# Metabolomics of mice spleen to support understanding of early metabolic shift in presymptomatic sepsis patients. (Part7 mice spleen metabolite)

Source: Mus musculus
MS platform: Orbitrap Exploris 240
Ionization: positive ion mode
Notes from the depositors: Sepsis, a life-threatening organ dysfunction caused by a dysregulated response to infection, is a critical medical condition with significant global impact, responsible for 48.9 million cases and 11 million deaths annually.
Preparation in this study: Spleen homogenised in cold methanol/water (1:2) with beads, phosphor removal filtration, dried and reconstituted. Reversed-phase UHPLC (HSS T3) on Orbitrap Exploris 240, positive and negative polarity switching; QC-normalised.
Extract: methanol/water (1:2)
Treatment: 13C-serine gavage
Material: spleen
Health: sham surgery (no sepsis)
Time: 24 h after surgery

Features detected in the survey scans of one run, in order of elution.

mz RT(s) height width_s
714.451 369 8.9e5 3
373.245 369 8.9e5 3
773.761 369 8.1e5 3
72.081 369 7.8e5 3
483.315 369 7.4e5 3
580.823 369 6.5e5 3
916.931 369 4.8e5 3
305.022 369 4.8e5 3
418.209 369 4.7e5 3
451.267 369 4.7e5 3
614.867 369 4.6e5 3
481.300 369 4.3e5 3
457.302 369 4.2e5 5
339.164 369 3.9e5 3
185.165 369 3.6e5 3
916.530 369 3.4e5 4
774.763 369 3.0e5 3
324.155 370 1.4e6 3
368.229 370 9.2e5 3
575.768 370 8.6e5 3
421.261 370 7.5e5 3
290.171 370 7.2e5 3
312.153 370 7.0e5 2
754.755 370 6.4e5 3
566.568 370 5.9e5 3
581.074 370 3.9e5 3
356.247 370 3.6e5 3
201.123 370 2.8e5 3
429.234 371 2.2e6 3
144.065 371 2.2e6 3
174.058 371 1.4e6 3
455.240 371 1.2e6 3
392.714 371 1.1e6 3
468.269 371 9.0e5 3
214.051 371 8.5e5 2
117.055 371 8.5e5 4
150.058 371 8.1e5 3
906.829 371 7.5e5 3
104.053 371 6.9e5 3
326.207 371 5.6e5 3
358.198 371 5.3e5 3
209.138 371 4.0e5 3
507.267 371 3.8e5 3
680.123 371 3.3e5 3
444.318 371 2.8e5 5
259.105 372 1.9e6 3
289.116 372 1.9e6 3
540.249 372 1.8e6 3
973.515 372 1.5e6 2
414.214 372 1.3e6 3
426.235 372 1.1e6 3
296.158 372 1.1e6 3
185.128 372 9.6e5 3
446.232 372 9.5e5 2
260.160 372 7.5e5 3
120.081 372 6.2e5 3
249.123 372 4.8e5 3
648.026 372 4.6e5 3
656.673 372 3.3e5 2
316.127 372 1.9e6 3
243.134 372 1.8e6 3
261.144 372 1.3e6 3
168.099 372 9.3e5 3
430.302 372 7.4e5 3
401.203 372 6.1e5 3
282.142 372 6.0e5 3
402.235 372 6.0e5 3
694.332 372 5.2e5 3
499.325 372 4.9e5 3
147.115 372 3.9e5 3
431.706 372 3.3e5 3
514.276 372 3.3e5 3
424.217 372 3.0e5 3
265.122 373 2.3e6 3
501.972 373 2.1e6 3
599.390 373 1.5e6 3
572.312 373 8.3e5 3
752.454 373 7.3e5 3
300.700 373 7.3e5 3
394.197 373 6.6e5 3
379.877 373 6.5e5 3
462.890 373 5.6e5 3
305.157 373 5.3e5 3
428.288 373 2.7e5 5
304.187 373 1.3e6 3
439.211 373 9.6e5 3
658.313 373 8.6e5 3
308.197 373 8.3e5 3
326.169 373 7.1e5 3
398.239 373 5.1e5 3
215.139 373 4.5e5 4
405.250 373 4.5e5 3
135.102 373 4.0e5 5
255.132 373 3.8e5 3
685.425 373 2.9e5 3
474.282 373 2.8e5 3
526.287 373 2.8e5 3
278.197 374 1.1e6 3
763.081 374 1.0e6 3
572.813 374 1.0e6 3
